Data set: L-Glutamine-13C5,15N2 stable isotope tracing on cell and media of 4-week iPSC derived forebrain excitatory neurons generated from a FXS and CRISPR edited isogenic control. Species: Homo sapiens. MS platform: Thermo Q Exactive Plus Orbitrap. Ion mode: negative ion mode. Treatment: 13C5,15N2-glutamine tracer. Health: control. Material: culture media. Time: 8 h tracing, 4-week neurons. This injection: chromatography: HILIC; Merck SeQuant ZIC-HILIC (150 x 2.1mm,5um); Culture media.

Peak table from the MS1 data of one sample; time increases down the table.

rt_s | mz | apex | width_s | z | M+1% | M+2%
792 | 178.073 | 3.9e5 | 9 | - | - | -
792 | 188.082 | 3.8e5 | 17 | - | - | -
792 | 256.084 | 3.7e5 | 5 | - | - | -
792 | 251.105 | 3.7e5 | 6 | - | - | -
792 | 259.095 | 3.6e5 | 8 | - | - | -
792 | 227.105 | 3.6e5 | 6 | - | - | -
792 | 252.100 | 3.5e5 | 5 | - | - | -
792 | 221.068 | 3.5e5 | 6 | - | - | -
792 | 229.073 | 3.5e5 | 6 | - | - | -
792 | 239.069 | 3.3e5 | 5 | - | - | -
792 | 271.095 | 3.3e5 | 7 | - | - | -
792 | 187.098 | 3.2e5 | 13 | - | - | -
792 | 257.079 | 3.2e5 | 6 | - | - | -
792 | 281.116 | 3.1e5 | 5 | - | - | -
792 | 238.073 | 3.1e5 | 6 | 1 | 8 | -
792 | 264.101 | 3.1e5 | 6 | - | - | -
792 | 223.083 | 2.9e5 | 5 | - | - | -
792 | 280.095 | 2.9e5 | 5 | - | - | -
792 | 238.085 | 2.9e5 | 5 | - | - | -
792 | 296.127 | 2.7e5 | 6 | - | - | -
792 | 268.096 | 2.7e5 | 6 | - | - | -
792 | 224.058 | 2.6e5 | 5 | - | - | -
792 | 222.078 | 2.6e5 | 6 | - | - | -
792 | 249.089 | 2.6e5 | 6 | - | - | -
792 | 285.111 | 2.6e5 | 9 | - | - | -
792 | 199.098 | 2.3e5 | 16 | - | - | -
792 | 283.095 | 2.3e5 | 7 | - | - | -
792 | 287.127 | 2.2e5 | 6 | - | - | -
792 | 226.084 | 2.2e5 | 5 | - | - | -
792 | 312.122 | 2.1e5 | 6 | - | - | -
792 | 215.105 | 2.1e5 | 7 | - | - | -
792 | 245.104 | 2.1e5 | 6 | - | - | -
792 | 283.131 | 2.0e5 | 4 | - | - | -
792 | 241.121 | 2.0e5 | 6 | - | - | -
792 | 300.122 | 2.0e5 | 4 | - | - | -
792 | 274.095 | 2.0e5 | 6 | - | - | -
792 | 276.100 | 1.9e5 | 4 | - | - | -
792 | 236.094 | 1.9e5 | 4 | - | - | -
792 | 265.121 | 1.8e5 | 4 | - | - | -
792 | 224.068 | 1.8e5 | 4 | - | - | -
792 | 255.064 | 1.8e5 | 6 | - | - | -
792 | 235.074 | 1.7e5 | 6 | - | - | -
792 | 250.094 | 1.7e5 | 7 | - | - | -
792 | 242.080 | 1.7e5 | 4 | - | - | -
792 | 263.105 | 1.7e5 | 6 | - | - | -
792 | 233.079 | 1.6e5 | 6 | - | - | -
792 | 268.084 | 1.6e5 | 4 | - | - | -
792 | 249.099 | 1.6e5 | 4 | - | - | -
792 | 279.112 | 1.5e5 | 4 | - | - | -
792 | 284.090 | 1.5e5 | 4 | - | - | -
792 | 284.127 | 1.5e5 | 13 | - | - | -
792 | 309.122 | 1.5e5 | 7 | - | - | -
792 | 266.080 | 1.5e5 | 4 | - | - | -
792 | 286.106 | 1.4e5 | 6 | - | - | -
792 | 229.109 | 1.4e5 | 7 | - | - | -
792 | 319.106 | 1.4e5 | 4 | - | - | -
792 | 245.068 | 1.4e5 | 4 | - | - | -
792 | 299.090 | 1.4e5 | 7 | - | - | -
792 | 281.079 | 1.4e5 | 4 | - | - | -
794 | 121.028 | 5.6e5 | 4 | - | - | -
796 | 121.028 | 3.2e5 | 4 | - | - | -
796 | 169.097 | 1.9e5 | 22 | - | - | -
798 | 241.084 | 8.0e5 | 3 | - | - | -
798 | 244.084 | 7.0e5 | 3 | - | - | -
798 | 239.105 | 5.7e5 | 3 | - | - | -
798 | 220.084 | 5.1e5 | 3 | - | - | -
798 | 257.116 | 4.2e5 | 3 | - | - | -
798 | 231.089 | 3.9e5 | 3 | - | - | -
798 | 282.111 | 3.6e5 | 3 | - | - | -
798 | 254.105 | 3.5e5 | 3 | - | - | -
798 | 206.057 | 3.1e5 | 7 | - | - | -
798 | 202.062 | 3.1e5 | 9 | - | - | -
798 | 294.111 | 3.0e5 | 4 | - | - | -
798 | 126.935 | 2.6e5 | 60 | - | - | -
798 | 198.042 | 2.2e5 | 9 | - | - | -
798 | 256.095 | 2.2e5 | 4 | - | - | -
798 | 185.057 | 2.1e5 | 6 | - | - | -
798 | 260.116 | 2.0e5 | 7 | - | - | -
798 | 240.100 | 2.0e5 | 3 | - | - | -
798 | 272.116 | 2.0e5 | 3 | - | - | -
798 | 292.096 | 1.9e5 | 3 | - | - | -
798 | 321.122 | 1.9e5 | 4 | - | - | -
798 | 271.132 | 1.9e5 | 4 | - | - | -
798 | 256.121 | 1.9e5 | 3 | - | - | -
798 | 306.111 | 1.9e5 | 3 | - | - | -
798 | 243.089 | 1.8e5 | 3 | - | - | -
798 | 225.078 | 1.8e5 | 3 | - | - | -
798 | 169.061 | 1.8e5 | 16 | - | - | -
798 | 233.079 | 1.8e5 | 4 | - | - | -
798 | 179.045 | 1.7e5 | 6 | - | - | -
798 | 197.046 | 1.7e5 | 10 | - | - | -
798 | 253.121 | 1.7e5 | 4 | - | - | -
798 | 247.095 | 1.7e5 | 7 | - | - | -
798 | 136.039 | 1.7e5 | 10 | - | - | -
798 | 246.063 | 1.6e5 | 4 | - | - | -
798 | 224.068 | 1.5e5 | 4 | - | - | -
798 | 288.111 | 1.5e5 | 3 | - | - | -
798 | 251.069 | 1.5e5 | 4 | - | - | -
798 | 236.079 | 1.5e5 | 7 | - | - | -
798 | 128.932 | 1.5e5 | 20 | - | - | -
